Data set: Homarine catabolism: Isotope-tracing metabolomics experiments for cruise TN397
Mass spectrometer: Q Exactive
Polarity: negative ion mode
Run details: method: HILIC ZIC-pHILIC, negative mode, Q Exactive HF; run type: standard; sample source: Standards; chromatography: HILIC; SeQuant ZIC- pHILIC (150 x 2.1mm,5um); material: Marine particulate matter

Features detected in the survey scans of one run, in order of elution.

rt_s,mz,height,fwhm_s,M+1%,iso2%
1420,96.0192,1.0e5,20,-,-
1420,107.0369,4.7e4,11,-,-
1420,157.0114,4.7e4,21,-,-
1420,113.0234,4.4e4,12,-,-
1421,96.9763,4.6e4,36,-,-
1422,61.0022,1.1e5,4,-,-
1423,106.0159,5.3e4,7,-,-
1423,215.0741,5.1e4,51,-,-
1423,96.9687,2.6e5,202,-,-
1423,164.9388,7.5e4,62,-,-
1423,95.9791,6.1e4,24,-,-
1424,222.9298,5.6e4,96,-,-
1424,191.0935,4.7e4,31,-,-
1424,141.0007,4.7e4,13,-,-
1424,76.9688,4.2e4,46,-,-
1424,90.0183,4.0e4,6,-,-
1425,61.0087,7.0e4,19,-,-
1425,144.0295,5.9e4,10,-,-
1426,96.0080,4.6e5,19,-,-
1427,61.0359,9.1e4,12,-,-
1428,117.0032,4.9e4,35,-,-
1428,87.0270,4.7e4,28,-,-
1429,91.0389,6.5e4,46,-,-
1429,100.0223,4.0e4,7,-,-
1429,230.0682,3.9e4,15,-,-
1430,61.0270,7.0e4,26,-,-
1430,142.0139,3.8e4,6,-,-
1433,73.0284,2.3e5,562,-,-
1433,61.0087,7.6e4,26,-,-
1433,61.0036,7.4e4,7,-,-
1433,263.9120,4.2e4,5,-,-
1434,143.0355,4.9e4,13,-,-
1436,94.9920,3.1e5,56,-,-
1436,223.0835,4.9e4,10,-,-
1436,127.0140,1.2e5,26,-,-
1436,171.0405,4.3e4,6,-,-
1436,162.0778,4.3e4,20,-,-
1437,118.0037,6.0e4,38,-,-
1437,122.0714,4.3e4,14,-,-
1437,235.0836,4.2e4,8,-,-
1438,100.0393,2.2e5,127,-,-
1438,125.0711,6.8e4,17,-,-
1438,164.0652,6.0e4,54,-,-
1438,214.0806,4.7e4,48,-,-
1439,112.0030,1.5e5,30,-,-
1439,100.9982,6.8e4,15,-,-
1439,84.0208,4.7e4,20,-,-
1439,207.9531,4.2e4,7,-,-
1440,61.9982,8.4e4,43,-,-
1440,106.0161,6.1e4,32,-,-
1440,77.0134,5.8e4,17,-,-
1440,75.0188,5.1e4,11,-,-
1440,113.0234,4.8e4,6,-,-
1440,117.0294,4.4e4,21,-,-
1440,197.0678,4.4e4,9,-,-
1440,132.0294,4.4e4,7,-,-
1440,131.0448,4.2e4,8,-,-
1440,108.0321,4.0e4,7,-,-
1441,100.0029,2.6e5,41,-,-
1441,158.0464,6.9e4,61,-,-
1441,157.0114,5.5e4,11,-,-
1441,161.0350,5.3e4,8,-,-
1441,92.9739,4.4e4,21,-,-
1441,151.0253,4.0e4,6,-,-
1441,184.0723,3.9e4,7,-,-
1442,169.0612,5.6e4,35,-,-
1444,61.0270,8.6e4,34,-,-
1444,61.0367,5.1e4,19,-,-
1444,235.0836,3.8e4,5,-,-
1445,94.0400,8.7e4,40,-,-
1445,198.0781,5.1e4,14,-,-
1446,141.0007,5.2e4,6,-,-
1446,109.0226,4.9e4,25,-,-
1447,111.0553,4.7e5,55,-,-
1447,61.0022,1.2e5,6,-,-
1447,118.0037,6.8e4,34,-,-
1447,174.0415,3.8e4,12,-,-
1448,107.0369,6.0e4,19,-,-
1448,200.0574,4.3e4,7,-,-
1448,176.0826,3.8e4,19,-,-
1449,145.0400,4.0e4,11,-,-
1450,143.0354,5.4e4,5,-,-
1450,215.0571,4.6e4,13,-,-
1451,61.0358,9.4e4,19,-,-
1451,220.0839,5.5e4,49,-,-
1451,87.0269,5.3e4,9,-,-
1452,132.0294,5.6e4,8,-,-
1453,135.0555,1.8e5,191,-,-
1453,68.0243,8.0e4,97,-,-
1453,117.0032,6.1e4,39,-,-
1453,109.0227,5.3e4,6,-,-
1453,112.0268,4.4e4,17,-,-
1453,107.0114,3.8e4,7,-,-
1454,210.0592,1.1e5,24,-,-
1454,207.9531,4.9e4,11,-,-
1455,120.0276,5.4e4,25,-,-
1455,185.0463,5.1e4,32,-,-
1455,174.0779,4.9e4,19,-,-
1456,115.0754,3.6e5,105,-,-
1456,87.0440,3.0e5,422,-,-
